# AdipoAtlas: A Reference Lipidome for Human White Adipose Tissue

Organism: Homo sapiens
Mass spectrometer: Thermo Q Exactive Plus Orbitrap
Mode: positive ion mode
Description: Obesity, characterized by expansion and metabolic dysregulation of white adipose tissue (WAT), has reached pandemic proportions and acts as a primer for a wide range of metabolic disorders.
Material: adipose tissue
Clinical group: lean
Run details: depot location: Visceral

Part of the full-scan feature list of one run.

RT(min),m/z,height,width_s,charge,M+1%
1.14,211.133,1.5e6,5,-,-
1.14,251.125,1.0e6,8,-,-
1.14,184.986,6.5e5,59,-,-
1.15,217.107,1.1e6,10,-,-
1.15,172.133,6.5e5,14,-,-
1.16,173.107,4.4e6,9,1,6
1.16,158.027,4.2e6,48,-,-
1.16,159.065,2.9e6,9,-,-
1.16,167.107,1.8e6,15,1,13
1.16,205.084,1.5e6,11,-,-
1.16,171.102,1.4e6,10,-,-
1.16,221.074,1.1e6,10,-,-
1.16,111.081,1.1e6,13,-,-
1.16,153.091,1.0e6,12,-,-
1.16,141.091,9.8e5,13,-,-
1.16,246.170,9.1e5,11,-,-
1.16,139.075,8.9e5,12,-,-
1.16,137.096,8.5e5,13,-,-
1.16,209.074,7.0e5,8,-,-
1.16,165.091,6.8e5,12,-,-
1.16,128.107,6.4e5,12,-,-
1.16,209.115,6.2e5,10,-,-
1.16,218.212,6.0e5,8,-,-
1.16,201.112,6.0e5,11,-,-
1.17,149.071,1.9e6,8,-,-
1.17,229.141,1.4e6,11,-,-
1.17,197.117,1.1e6,13,-,-
1.17,233.078,7.8e5,10,-,-
1.17,193.122,6.7e5,12,-,-
1.17,125.096,6.6e5,16,-,-
1.17,123.117,5.9e5,17,-,-
1.18,267.156,1.8e6,8,-,-
1.18,225.149,1.0e6,9,-,-
1.18,181.122,8.6e5,14,-,-
1.18,139.112,6.0e5,26,-,-
1.19,183.102,5.0e6,7,-,-
1.19,211.133,1.7e6,3,1,15
1.19,185.117,1.6e6,24,-,-
1.19,169.086,1.3e6,13,-,-
1.19,115.076,7.7e5,12,-,-
1.19,202.144,7.1e5,11,-,-
1.19,143.107,6.8e5,11,-,-
1.19,121.101,6.6e5,23,-,-
1.19,179.107,6.0e5,13,-,-
1.20,251.185,3.1e6,10,1,15
1.20,209.154,1.4e6,12,1,15
1.20,149.060,1.3e6,10,-,-
1.20,227.128,9.5e5,15,-,-
1.20,211.097,8.5e5,10,-,-
1.20,229.144,7.9e5,10,-,-
1.21,227.164,3.0e6,10,1,16
1.21,123.081,1.6e6,15,-,-
1.21,109.102,1.1e6,12,-,-
1.21,251.164,5.9e5,11,-,-
1.21,211.133,1.6e6,9,-,-
1.21,169.122,1.1e6,22,-,-
1.21,225.160,8.8e5,10,-,-
1.21,235.154,7.3e5,9,-,-
1.21,199.133,6.9e5,14,-,-
1.21,174.111,5.8e5,11,-,-
1.22,179.064,5.6e6,9,1,10
1.23,127.112,6.2e5,11,-,-
1.24,155.107,1.5e6,12,-,-
1.24,151.112,1.0e6,24,-,-
1.25,238.178,9.3e5,9,-,-
1.26,211.054,2.1e6,9,-,-
1.26,291.236,2.0e6,10,1,21
1.26,163.133,1.7e6,10,1,11
1.26,183.138,6.8e5,19,-,-
1.27,200.128,3.7e6,10,-,-
1.27,268.212,7.9e5,9,-,-
1.27,200.165,7.0e5,12,-,-
1.27,121.065,1.2e6,10,-,-
1.28,216.196,2.1e6,8,1,15
1.28,420.029,1.3e6,7,1,16
1.28,117.056,7.2e5,5,-,-
1.28,326.085,6.5e5,9,1,23
1.29,133.086,2.7e6,11,1,6
1.29,171.149,2.5e6,14,-,-
1.29,187.065,2.0e6,11,1,9
1.29,145.122,1.8e6,7,-,-
1.29,179.027,9.2e5,10,-,-
1.31,226.180,2.3e6,10,-,-
1.31,247.051,8.3e5,10,-,-
1.32,257.987,8.1e5,4,-,-
1.33,219.174,7.6e5,17,-,-
1.34,244.191,3.1e6,10,1,16
1.34,297.015,2.2e6,10,1,8
1.34,213.149,8.8e5,19,-,-
1.35,257.987,9.0e5,6,-,-
1.35,306.243,5.7e5,15,1,24
1.36,255.988,2.2e6,10,-,-
1.36,195.066,7.0e5,10,-,-
1.36,214.084,5.8e5,7,-,-
1.37,205.075,6.9e5,7,-,-
1.39,206.076,6.2e5,8,1,13
1.40,471.073,2.3e6,8,1,20
1.40,164.040,1.8e6,9,1,9
1.40,236.162,1.4e6,13,-,-
1.40,206.079,7.7e5,8,1,10
1.40,230.175,6.7e5,19,-,-
1.40,267.001,1.1e6,21,-,-
1.40,215.184,6.0e5,14,-,-
1.41,195.138,8.9e5,26,-,-
1.42,264.232,5.7e5,17,-,-
1.43,214.180,4.3e6,14,-,-
1.43,300.015,9.6e5,12,-,-
1.43,277.128,6.9e5,15,-,-
1.48,246.243,6.3e5,11,-,-
1.51,163.075,2.0e6,13,-,-
1.52,239.128,2.3e6,13,1,15
1.52,251.162,1.2e6,10,1,16
1.52,441.788,1.2e6,15,2,54
1.52,261.110,1.0e6,12,-,-
1.52,239.164,8.4e5,16,-,-
1.52,193.159,1.5e6,17,1,17
1.52,175.148,7.5e5,16,1,14
1.56,211.169,1.4e6,19,-,-
1.57,219.095,1.5e6,11,1,13
1.58,308.028,3.2e6,21,1,15
1.58,299.121,2.7e6,12,-,-
1.61,167.013,1.2e6,49,-,-
1.65,266.152,1.6e6,17,1,15
1.65,200.237,8.4e5,16,-,-
1.65,331.217,5.7e5,11,1,31
1.72,235.190,1.5e6,11,-,-
1.72,271.063,1.1e6,12,1,18
1.76,252.217,7.8e5,12,1,17
1.77,100.076,5.4e6,3,-,-
1.78,146.980,4.5e6,62,-,-
1.86,100.076,5.7e6,8,-,-
1.90,149.023,3.2e6,17,-,-
1.90,158.154,1.8e6,15,-,-
1.91,225.196,1.9e6,11,1,15
1.91,197.165,6.5e5,10,-,-
1.94,226.123,2.7e6,13,1,16
1.95,177.055,4.5e6,17,1,10
1.96,223.096,3.0e6,17,1,14
1.96,240.051,6.2e5,12,-,-
1.97,158.027,3.9e6,8,-,-
1.97,255.157,2.6e6,12,1,15
1.98,299.183,1.6e6,13,1,15
2.03,233.175,5.4e6,12,1,13
2.03,250.201,6.2e5,12,1,20
2.04,612.307,8.4e5,16,1,52
2.04,249.185,6.8e5,21,1,17
2.04,384.772,6.1e5,31,2,51
2.04,249.206,2.8e6,12,-,-
2.04,285.079,1.9e6,14,1,16
2.04,286.144,1.5e6,18,1,19
2.05,266.233,6.8e5,11,-,-
2.10,327.008,5.8e6,16,-,-
2.10,119.086,8.8e5,3,-,-
2.10,329.005,5.3e6,15,1,10
2.11,167.013,1.1e6,27,-,-
2.12,328.011,6.1e5,15,-,-
2.13,100.076,5.8e6,12,-,-
2.13,182.985,3.5e6,16,-,-
2.13,102.092,1.5e6,20,1,7
2.13,119.086,1.4e6,2,-,-
2.17,286.201,6.2e5,14,-,-
2.18,119.086,2.1e6,3,-,-
2.18,343.295,1.1e6,11,-,-
2.18,217.162,5.7e5,17,-,-
2.22,135.080,6.8e5,6,-,-
2.23,119.086,3.0e6,3,-,-
2.26,158.027,3.5e6,16,-,-
2.29,274.274,1.6e6,15,-,-
2.29,361.173,1.1e6,15,1,19
2.29,146.980,3.6e6,7,-,-
2.29,116.053,2.6e6,7,-,-
2.31,119.086,4.2e6,5,-,-
2.31,172.170,5.8e5,13,-,-
2.37,125.986,1.5e6,228,-,-
2.38,100.076,5.2e6,18,-,-
2.39,460.269,1.7e6,17,-,-
2.39,368.034,1.4e6,16,-,-
2.39,438.197,1.2e6,15,-,-
2.39,237.185,9.9e5,35,1,18
2.40,591.087,1.3e6,12,1,25
2.41,116.053,3.6e6,8,1,6
2.42,119.086,5.6e6,4,1,11
2.42,453.167,2.8e6,14,1,27
2.42,281.138,1.9e6,15,1,16
2.42,437.193,4.8e6,14,-,-
2.42,135.080,1.5e6,12,1,11
2.42,593.084,8.5e5,12,-,-
2.42,234.152,8.0e5,12,1,16
2.42,370.033,7.4e5,16,1,14
2.43,256.227,9.4e5,18,-,-
2.47,227.200,1.6e6,15,1,17
2.48,167.013,1.2e6,321,-,-
2.51,100.076,4.7e6,9,-,-
2.52,315.123,1.5e6,14,1,19
2.52,337.104,7.3e5,14,1,22
2.54,149.060,2.1e6,15,1,14
2.54,332.149,1.5e6,14,1,21
2.55,312.159,6.7e5,20,-,-
2.60,245.111,1.3e6,11,-,-
2.66,219.174,6.5e5,21,-,-
